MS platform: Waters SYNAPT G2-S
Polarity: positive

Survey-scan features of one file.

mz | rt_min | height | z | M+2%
282.132 | 2.74 | 1.0e3 | - | -
193.123 | 2.74 | 7.1e2 | - | -
225.124 | 2.74 | 6.8e2 | - | -
291.121 | 2.74 | 5.0e2 | - | -
256.097 | 2.76 | 4.8e3 | - | -
162.092 | 2.76 | 3.4e3 | - | -
269.136 | 2.76 | 2.7e3 | - | -
245.082 | 2.76 | 1.7e3 | - | -
274.108 | 2.76 | 1.3e3 | - | -
325.198 | 2.76 | 7.6e2 | - | -
161.108 | 2.76 | 6.6e2 | - | -
236.092 | 2.76 | 5.8e2 | - | -
249.185 | 2.76 | 5.6e2 | - | -
261.037 | 2.76 | 5.0e2 | - | -
246.044 | 2.77 | 5.6e3 | - | -
186.091 | 2.77 | 2.1e3 | - | -
190.086 | 2.77 | 1.3e3 | - | -
293.136 | 2.77 | 9.1e2 | - | -
311.182 | 2.77 | 6.0e2 | - | -
103.054 | 2.77 | 5.8e2 | - | -
176.071 | 2.77 | 5.5e2 | - | -
202.053 | 2.77 | 5.3e2 | - | -
337.164 | 2.77 | 4.7e2 | - | -
292.121 | 2.77 | 4.2e2 | - | -
346.223 | 2.79 | 7.0e3 | - | -
463.087 | 2.79 | 4.9e3 | 1 | 21
287.055 | 2.79 | 2.2e3 | - | -
385.147 | 2.79 | 2.0e3 | - | -
174.058 | 2.79 | 1.7e3 | - | -
159.080 | 2.79 | 1.3e3 | - | -
120.996 | 2.79 | 1.1e3 | - | -
330.227 | 2.79 | 1.1e3 | 1 | -
207.101 | 2.79 | 9.6e2 | - | -
464.088 | 2.79 | 8.9e2 | - | -
331.173 | 2.79 | 8.8e2 | - | -
193.086 | 2.79 | 8.2e2 | - | -
165.091 | 2.79 | 6.2e2 | - | -
100.076 | 2.79 | 6.0e2 | - | -
117.996 | 2.79 | 6.0e2 | - | -
277.143 | 2.79 | 5.1e2 | - | -
362.169 | 2.79 | 4.6e2 | - | -
501.172 | 2.81 | 3.1e3 | - | -
107.050 | 2.81 | 2.2e3 | - | -
285.148 | 2.81 | 2.1e3 | - | -
396.168 | 2.81 | 1.1e3 | - | -
463.123 | 2.81 | 9.7e2 | - | -
147.081 | 2.81 | 9.0e2 | - | -
173.097 | 2.81 | 6.0e2 | - | -
170.118 | 2.83 | 5.4e3 | - | -
133.102 | 2.83 | 2.6e3 | - | -
409.183 | 2.83 | 2.5e3 | 1 | -
119.086 | 2.83 | 1.5e3 | - | -
285.076 | 2.83 | 1.5e3 | - | -
351.017 | 2.83 | 1.3e3 | 1 | -
224.126 | 2.83 | 1.1e3 | - | -
233.152 | 2.83 | 8.7e2 | - | -
189.127 | 2.83 | 8.0e2 | - | -
199.024 | 2.83 | 6.7e2 | - | -
236.166 | 2.83 | 5.4e2 | - | -
189.091 | 2.83 | 4.5e2 | - | -
253.051 | 2.84 | 1.9e3 | - | -
457.204 | 2.84 | 1.7e3 | - | -
371.167 | 2.84 | 1.4e3 | - | -
191.107 | 2.84 | 1.2e3 | - | -
306.132 | 2.84 | 1.1e3 | - | -
255.159 | 2.84 | 1.0e3 | - | -
171.149 | 2.84 | 6.4e2 | - | -
250.145 | 2.86 | 1.2e3 | - | -
371.206 | 2.86 | 1.2e3 | - | -
193.122 | 2.86 | 8.7e2 | - | -
428.175 | 2.86 | 8.6e2 | - | -
429.171 | 2.86 | 5.1e2 | - | -
351.104 | 2.86 | 4.5e2 | - | -
246.113 | 2.86 | 4.5e2 | - | -
277.118 | 2.88 | 1.9e3 | - | -
233.129 | 2.88 | 1.9e3 | - | -
331.127 | 2.88 | 1.9e3 | - | -
268.155 | 2.88 | 1.5e3 | - | -
315.086 | 2.88 | 1.2e3 | - | -
134.097 | 2.88 | 9.1e2 | - | -
429.207 | 2.88 | 8.9e2 | - | -
192.102 | 2.88 | 7.5e2 | - | -
231.138 | 2.88 | 6.8e2 | - | -
149.060 | 2.89 | 6.3e3 | - | -
473.105 | 2.89 | 3.6e3 | - | -
121.065 | 2.89 | 2.3e3 | - | -
249.148 | 2.89 | 1.8e3 | - | -
257.081 | 2.89 | 1.4e3 | - | -
181.050 | 2.89 | 1.4e3 | - | -
197.118 | 2.89 | 7.6e2 | - | -
223.095 | 2.89 | 5.4e2 | - | -
428.164 | 2.89 | 4.0e2 | - | -
121.102 | 2.91 | 5.0e3 | - | -
469.073 | 2.91 | 5.0e3 | - | -
427.168 | 2.91 | 4.8e3 | - | -
195.175 | 2.91 | 4.6e3 | 1 | -
213.185 | 2.91 | 4.3e3 | 1 | -
107.086 | 2.91 | 2.1e3 | - | -
389.217 | 2.91 | 2.1e3 | 1 | -
135.117 | 2.91 | 1.7e3 | - | -
235.167 | 2.91 | 1.5e3 | - | -
442.128 | 2.91 | 1.4e3 | - | -
399.158 | 2.91 | 1.4e3 | - | -
240.160 | 2.91 | 1.3e3 | - | -
443.134 | 2.91 | 1.1e3 | - | -
214.086 | 2.91 | 9.2e2 | - | -
473.171 | 2.91 | 8.3e2 | - | -
285.131 | 2.91 | 8.0e2 | - | -
245.155 | 2.91 | 7.5e2 | - | -
487.197 | 2.91 | 7.2e2 | - | -
433.180 | 2.91 | 6.9e2 | - | -
157.122 | 2.91 | 6.2e2 | - | -
227.128 | 2.91 | 6.1e2 | - | -
421.141 | 2.91 | 5.5e2 | - | -
464.122 | 2.91 | 5.4e2 | - | -
321.167 | 2.91 | 4.8e2 | - | -
187.074 | 2.91 | 4.4e2 | - | -
137.133 | 2.91 | 4.0e2 | - | -
387.162 | 2.93 | 3.1e3 | 1 | -
264.121 | 2.93 | 1.8e3 | - | -
203.128 | 2.93 | 1.2e3 | - | -
317.102 | 2.93 | 1.1e3 | - | -
185.117 | 2.93 | 7.6e2 | - | -
267.157 | 2.93 | 7.3e2 | - | -
403.132 | 2.93 | 5.1e2 | - | -
273.076 | 2.95 | 5.5e3 | - | -
311.160 | 2.95 | 2.2e3 | - | -
279.093 | 2.95 | 1.2e3 | - | -
153.055 | 2.95 | 1.1e3 | - | -
493.134 | 2.95 | 8.7e2 | - | -
511.054 | 2.95 | 7.6e2 | - | -
263.164 | 2.95 | 4.2e2 | - | -
226.144 | 2.96 | 2.3e3 | 1 | -
282.097 | 2.96 | 1.8e3 | - | -
130.050 | 2.99 | 2.4e3 | - | -
151.076 | 2.99 | 2.3e3 | - | -
208.095 | 2.99 | 1.7e3 | - | -
111.081 | 2.99 | 1.6e3 | - | -
109.065 | 2.99 | 1.4e3 | - | -
330.135 | 2.99 | 1.2e3 | - | -
248.131 | 2.99 | 7.8e2 | - | -
224.059 | 2.99 | 6.8e2 | - | -
166.087 | 2.99 | 5.7e2 | - | -
130.065 | 2.99 | 4.5e2 | - | -
221.119 | 2.99 | 4.3e2 | - | -
266.139 | 3.01 | 3.2e3 | - | -
140.107 | 3.01 | 3.0e3 | - | -
275.091 | 3.01 | 2.0e3 | - | -
241.143 | 3.01 | 1.9e3 | - | -
308.149 | 3.01 | 1.6e3 | - | -
149.060 | 3.01 | 1.5e3 | - | -
269.172 | 3.01 | 1.1e3 | - | -
473.106 | 3.01 | 9.9e2 | - | -
163.112 | 3.01 | 9.5e2 | - | -
401.142 | 3.01 | 9.4e2 | - | -
195.136 | 3.01 | 8.6e2 | - | -
239.127 | 3.01 | 7.5e2 | - | -
441.192 | 3.01 | 7.1e2 | - | -
121.065 | 3.01 | 6.6e2 | - | -
265.107 | 3.01 | 6.6e2 | - | -
297.167 | 3.01 | 6.5e2 | - | -
168.103 | 3.01 | 6.4e2 | - | -
319.163 | 3.01 | 5.5e2 | - | -
206.044 | 3.01 | 4.9e2 | - | -
280.093 | 3.01 | 4.5e2 | - | -
395.167 | 3.01 | 4.4e2 | - | -
264.121 | 3.03 | 4.5e3 | - | -
125.096 | 3.03 | 4.2e3 | - | -
612.228 | 3.03 | 3.2e3 | - | -
121.102 | 3.03 | 2.1e3 | - | -
167.107 | 3.03 | 1.7e3 | - | -
139.112 | 3.03 | 1.5e3 | - | -
191.143 | 3.03 | 1.1e3 | - | -
149.096 | 3.03 | 1.1e3 | - | -
181.123 | 3.03 | 1.1e3 | - | -
401.159 | 3.03 | 8.7e2 | - | -
374.254 | 3.03 | 5.5e2 | - | -
385.184 | 3.03 | 4.1e2 | - | -
209.154 | 3.04 | 8.6e2 | - | -
369.152 | 3.04 | 5.4e2 | - | -
344.243 | 3.04 | 5.4e2 | - | -
237.148 | 3.06 | 7.1e3 | 1 | -
219.137 | 3.06 | 3.1e3 | 1 | -
295.152 | 3.06 | 1.7e3 | - | -
436.159 | 3.06 | 1.5e3 | - | -
211.170 | 3.06 | 1.1e3 | - | -
113.986 | 3.06 | 4.8e2 | - | -
355.046 | 3.08 | 3.1e3 | - | -
244.028 | 3.08 | 2.3e3 | - | -
199.021 | 3.08 | 1.1e3 | - | -
457.087 | 3.08 | 9.6e2 | - | -
193.159 | 3.08 | 9.4e2 | - | -
175.149 | 3.08 | 9.3e2 | - | -
246.043 | 3.08 | 9.3e2 | - | -
245.154 | 3.08 | 6.5e2 | - | -
423.083 | 3.08 | 5.4e2 | - | -
435.113 | 3.09 | 7.8e3 | - | -
206.081 | 3.09 | 6.1e3 | - | -
465.072 | 3.09 | 4.4e3 | 1 | -
783.116 | 3.09 | 4.4e3 | 1 | -
464.067 | 3.09 | 4.2e3 | - | -
669.139 | 3.09 | 4.0e3 | - | -
547.070 | 3.09 | 2.9e3 | - | -
411.155 | 3.09 | 2.0e3 | - | -
212.089 | 3.09 | 1.4e3 | - | -
319.061 | 3.09 | 1.3e3 | - | -
413.214 | 3.09 | 9.4e2 | - | -
102.047 | 3.09 | 8.7e2 | - | -
718.122 | 3.09 | 8.7e2 | - | -
321.168 | 3.09 | 8.3e2 | - | -
272.186 | 3.09 | 5.7e2 | - | -
188.071 | 3.09 | 4.9e2 | - | -
181.086 | 3.11 | 2.1e3 | - | -
235.133 | 3.11 | 1.7e3 | 1 | -
379.099 | 3.11 | 1.5e3 | - | -
498.084 | 3.11 | 1.2e3 | - | -
304.061 | 3.11 | 1.0e3 | - | -
455.188 | 3.11 | 4.5e2 | - | -
471.090 | 3.13 | 1.2e3 | - | -
302.196 | 3.13 | 1.2e3 | - | -
153.018 | 3.13 | 9.9e2 | - | -
299.054 | 3.13 | 7.9e2 | - | -
181.065 | 3.13 | 5.0e2 | - | -
255.134 | 3.15 | 7.2e3 | - | -
192.102 | 3.15 | 7.1e3 | - | -
237.123 | 3.15 | 4.9e3 | 1 | -
319.126 | 3.15 | 4.8e3 | - | -
279.134 | 3.15 | 2.6e3 | - | -
199.076 | 3.15 | 1.0e3 | - | -
150.092 | 3.15 | 7.7e2 | - | -
195.113 | 3.15 | 7.1e2 | - | -
311.142 | 3.15 | 6.2e2 | - | -
225.125 | 3.15 | 5.3e2 | - | -
378.986 | 3.15 | 5.0e2 | - | -
407.169 | 3.15 | 4.1e2 | - | -
153.068 | 3.15 | 4.0e2 | - | -
193.123 | 3.16 | 1.1e3 | - | -
227.070 | 3.16 | 1.0e3 | - | -
204.102 | 3.16 | 8.3e2 | - | -
253.143 | 3.16 | 7.7e2 | - | -
205.086 | 3.16 | 5.8e2 | - | -
147.044 | 3.16 | 5.1e2 | - | -
410.181 | 3.16 | 5.1e2 | - | -
531.104 | 3.16 | 4.9e2 | - | -
152.062 | 3.16 | 4.8e2 | - | -
276.125 | 3.16 | 4.7e2 | - | -
343.039 | 3.16 | 4.2e2 | - | -
226.144 | 3.18 | 3.6e3 | - | -
243.101 | 3.18 | 3.1e3 | - | -
243.088 | 3.18 | 2.4e3 | - | -
436.160 | 3.18 | 2.2e3 | 1 | -
383.112 | 3.18 | 2.1e3 | - | -
441.116 | 3.18 | 1.6e3 | - | -
433.001 | 3.18 | 9.6e2 | - | -
151.112 | 3.18 | 8.8e2 | - | -
509.122 | 3.18 | 5.3e2 | 1 | -
235.170 | 3.18 | 5.1e2 | - | -
455.020 | 3.18 | 5.1e2 | - | -
237.055 | 3.18 | 4.6e2 | - | -
339.017 | 3.20 | 1.1e3 | - | -
293.020 | 3.20 | 1.1e3 | - | -
269.135 | 3.20 | 1.0e3 | - | -
308.104 | 3.20 | 7.4e2 | - | -
220.170 | 3.20 | 7.3e2 | - | -
211.132 | 3.20 | 6.8e2 | - | -
123.044 | 3.20 | 6.6e2 | - | -
354.990 | 3.20 | 5.4e2 | - | -
107.049 | 3.20 | 5.3e2 | - | -
165.127 | 3.21 | 7.5e2 | - | -
147.117 | 3.21 | 6.8e2 | - | -
493.033 | 3.21 | 5.8e2 | - | -
511.057 | 3.21 | 4.5e2 | - | -
278.136 | 3.23 | 8.2e3 | 1 | -
156.066 | 3.23 | 7.0e3 | - | -
163.112 | 3.23 | 5.4e3 | 1 | -
240.159 | 3.23 | 3.4e3 | 1 | -
121.102 | 3.23 | 2.7e3 | - | -
191.143 | 3.23 | 2.5e3 | - | -
135.117 | 3.23 | 1.6e3 | - | -
280.151 | 3.23 | 1.2e3 | - | -
173.133 | 3.23 | 9.1e2 | - | -
145.102 | 3.23 | 8.1e2 | - | -
209.154 | 3.23 | 7.1e2 | - | -
1132.115 | 3.23 | 6.9e2 | 3 | -
231.138 | 3.23 | 5.6e2 | - | -
287.197 | 3.26 | 2.6e3 | - | -
278.051 | 3.26 | 1.8e3 | - | -
413.995 | 3.26 | 1.8e3 | 1 | -
309.177 | 3.26 | 1.0e3 | - | -
189.127 | 3.26 | 1.0e3 | - | -
463.086 | 3.26 | 1.0e3 | - | -
233.117 | 3.26 | 7.1e2 | - | -
251.129 | 3.26 | 6.7e2 | - | -
347.185 | 3.26 | 5.7e2 | - | -
106.065 | 3.28 | 3.0e3 | - | -
275.126 | 3.28 | 1.1e3 | - | -
217.122 | 3.28 | 1.0e3 | - | -
390.979 | 3.28 | 7.1e2 | - | -
207.138 | 3.28 | 5.5e2 | - | -
118.066 | 3.28 | 4.4e2 | - | -
149.096 | 3.29 | 1.1e3 | - | -
331.080 | 3.29 | 7.9e2 | - | -
306.130 | 3.29 | 7.2e2 | - | -
337.036 | 3.29 | 5.0e2 | - | -
294.104 | 3.29 | 4.5e2 | - | -
258.074 | 3.29 | 4.3e2 | - | -
256.154 | 3.31 | 6.7e3 | 1 | -
507.112 | 3.31 | 3.4e3 | - | -
181.123 | 3.31 | 2.6e3 | - | -
373.273 | 3.31 | 2.5e3 | - | -
396.111 | 3.31 | 2.2e3 | - | -
477.102 | 3.31 | 1.0e3 | - | -
413.144 | 3.31 | 8.0e2 | - | -
235.039 | 3.31 | 6.3e2 | - | -
235.096 | 3.31 | 5.3e2 | - | -
227.060 | 3.33 | 2.3e3 | - | -
280.153 | 3.33 | 1.7e3 | - | -
415.164 | 3.33 | 1.5e3 | - | -
258.169 | 3.33 | 1.0e3 | - | -
219.138 | 3.33 | 8.0e2 | - | -
147.117 | 3.33 | 7.4e2 | - | -
287.091 | 3.33 | 6.9e2 | - | -
481.116 | 3.33 | 5.7e2 | - | -
561.073 | 3.33 | 5.0e2 | - | -
307.163 | 3.33 | 4.3e2 | - | -
233.076 | 3.33 | 4.1e2 | - | -
307.058 | 3.33 | 4.0e2 | - | -
285.076 | 3.35 | 3.0e3 | - | -
211.094 | 3.35 | 1.3e3 | - | -
161.060 | 3.35 | 1.2e3 | - | -
418.281 | 3.35 | 6.5e2 | - | -
218.152 | 3.35 | 5.8e2 | - | -
175.113 | 3.35 | 5.3e2 | - | -
209.048 | 3.35 | 4.7e2 | - | -
133.065 | 3.35 | 4.5e2 | - | -
134.097 | 3.36 | 6.1e3 | - | -
365.120 | 3.36 | 5.1e3 | 1 | -
360.165 | 3.36 | 4.7e3 | 1 | -
271.060 | 3.36 | 4.4e3 | 1 | -
307.117 | 3.36 | 3.5e3 | 1 | -
197.129 | 3.36 | 3.1e3 | - | -
261.121 | 3.36 | 3.0e3 | - | -
194.066 | 3.36 | 1.9e3 | - | -
227.175 | 3.36 | 1.4e3 | - | -
167.107 | 3.36 | 9.1e2 | - | -
199.180 | 3.36 | 6.7e2 | - | -
311.182 | 3.36 | 6.4e2 | - | -
289.107 | 3.36 | 5.6e2 | - | -
226.144 | 3.38 | 1.1e3 | - | -
337.160 | 3.38 | 6.7e2 | - | -
295.151 | 3.40 | 6.4e2 | - | -
286.079 | 3.40 | 6.3e2 | 1 | -
485.116 | 3.40 | 5.9e2 | - | -
267.140 | 3.40 | 4.0e2 | - | -
460.211 | 3.41 | 2.3e3 | 1 | -
197.081 | 3.41 | 1.5e3 | - | -
509.162 | 3.41 | 9.6e2 | - | -
407.087 | 3.41 | 6.9e2 | 1 | -
193.121 | 3.41 | 5.6e2 | - | -
230.138 | 3.41 | 4.6e2 | - | -
130.065 | 3.43 | 5.5e3 | 1 | -
176.071 | 3.43 | 1.9e3 | - | -
293.137 | 3.43 | 1.5e3 | - | -
358.222 | 3.43 | 1.2e3 | 1 | -
282.181 | 3.43 | 9.7e2 | - | -
165.091 | 3.43 | 6.8e2 | - | -
279.172 | 3.43 | 5.7e2 | - | -
151.076 | 3.43 | 4.1e2 | - | -
238.105 | 3.45 | 6.8e3 | 1 | -
216.123 | 3.45 | 1.8e3 | - | -
193.086 | 3.45 | 1.8e3 | - | -
170.118 | 3.45 | 1.6e3 | - | -
198.113 | 3.45 | 1.6e3 | - | -
197.117 | 3.45 | 8.4e2 | - | -
508.181 | 3.47 | 4.7e3 | - | -
141.091 | 3.47 | 3.4e3 | - | -
513.136 | 3.47 | 2.0e3 | - | -
315.122 | 3.47 | 1.8e3 | - | -
229.123 | 3.47 | 1.6e3 | - | -
247.133 | 3.47 | 1.4e3 | - | -
254.071 | 3.47 | 9.9e2 | - | -
297.111 | 3.47 | 9.9e2 | - | -
399.160 | 3.47 | 7.7e2 | - | -
306.132 | 3.47 | 5.9e2 | - | -
252.121 | 3.47 | 5.5e2 | - | -
201.128 | 3.47 | 4.9e2 | - | -
311.144 | 3.47 | 4.9e2 | - | -
248.131 | 3.48 | 6.0e2 | - | -
201.115 | 3.50 | 6.5e3 | - | -
233.141 | 3.50 | 5.2e3 | - | -
234.149 | 3.50 | 4.3e3 | - | -
209.118 | 3.50 | 3.9e3 | - | -
342.054 | 3.50 | 3.9e3 | 1 | -
218.079 | 3.50 | 2.7e3 | - | -
275.125 | 3.50 | 1.7e3 | - | -
173.084 | 3.50 | 1.6e3 | - | -
235.133 | 3.50 | 1.5e3 | - | -
218.118 | 3.50 | 1.4e3 | - | -
356.243 | 3.50 | 1.0e3 | - | -
144.081 | 3.50 | 8.8e2 | - | -
